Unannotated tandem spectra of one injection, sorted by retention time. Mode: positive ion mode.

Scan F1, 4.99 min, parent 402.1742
367.137 100
349.126 54
321.132 53
307.116 47
339.142 47
349.164 37
385.147 33
289.105 31
335.110 30
261.111 28
303.121 26
275.126 25
367.175 24
279.121 24

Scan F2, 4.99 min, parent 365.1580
365.158 100
347.148 55
301.141 40
329.137 37
287.126 35
241.122 30
319.153 26
283.131 25
259.132 25
319.116 24
347.111 24
329.174 23
227.106 23
305.138 23

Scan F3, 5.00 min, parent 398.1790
363.142 100
317.137 58
345.132 57
381.154 53
335.147 48
363.180 34
299.126 31
345.169 30
363.104 26
303.121 26
257.116 26
271.131 25
317.173 24
275.127 24

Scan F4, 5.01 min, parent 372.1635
337.126 100
309.132 68
291.121 56
337.163 54
319.153 52
319.115 47
355.137 44
277.106 32
231.100 29
263.126 28
291.157 27
249.111 25
295.116 24
245.116 23

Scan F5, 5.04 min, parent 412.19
377.158 100
359.147 67
331.153 58
377.120 42
395.174 41
313.142 34
349.164 33
331.116 29
349.126 29
299.126 27
395.122 27
317.137 24
341.137 22
285.111 20

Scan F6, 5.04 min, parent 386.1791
351.142 100
333.132 62
305.137 54
323.147 47
369.153 44
291.121 37
89.059 35
287.126 28
351.105 28
333.168 25
245.116 24
351.179 24
133.085 24
259.132 23

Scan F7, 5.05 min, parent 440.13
378.132 100
440.131 50
422.122 40
332.090 27
347.113 23
405.153 22
387.140 14
423.163 13
359.147 12
299.125 8
377.162 8
345.132 7
327.120 7
376.116 7

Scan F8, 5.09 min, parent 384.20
349.127 100
367.137 65
349.164 62
321.132 59
303.121 51
331.153 51
331.116 43
303.157 41
367.175 33
275.127 31
285.147 28
289.105 28
257.116 24
307.116 24

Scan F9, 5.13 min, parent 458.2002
423.167 100
405.149 94
377.160 59
345.132 51
359.147 48
391.139 46
109.064 43
405.192 43
331.116 41
441.183 41
303.121 40
395.131 40
317.136 40
257.115 38

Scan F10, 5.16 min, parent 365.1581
365.158 100
347.148 59
191.106 53
301.141 43
173.095 43
319.153 34
287.126 32
259.132 31
329.137 29
241.121 26
255.137 26
227.106 26
283.131 24
269.116 24

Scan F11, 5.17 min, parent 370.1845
335.147 100
317.137 52
289.142 51
353.158 48
335.111 42
307.152 41
275.126 30
353.121 25
307.116 24
271.131 24
229.122 24
289.106 21
257.116 19
247.132 19

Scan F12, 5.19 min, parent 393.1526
393.151 100
375.141 36
329.137 33
315.121 22
357.132 21
347.147 20
375.181 20
269.115 20
357.168 19
329.174 18
135.080 18
173.095 18
283.132 18
287.127 17

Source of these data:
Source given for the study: environmental samples
Acquired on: Q Exactive
Material: soil dissolved organic matter
Method: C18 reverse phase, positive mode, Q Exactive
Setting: Amazon rain-forest soil
Extract: solid phase extraction (PPL), methanol
Project: Soil DOM
MassIVE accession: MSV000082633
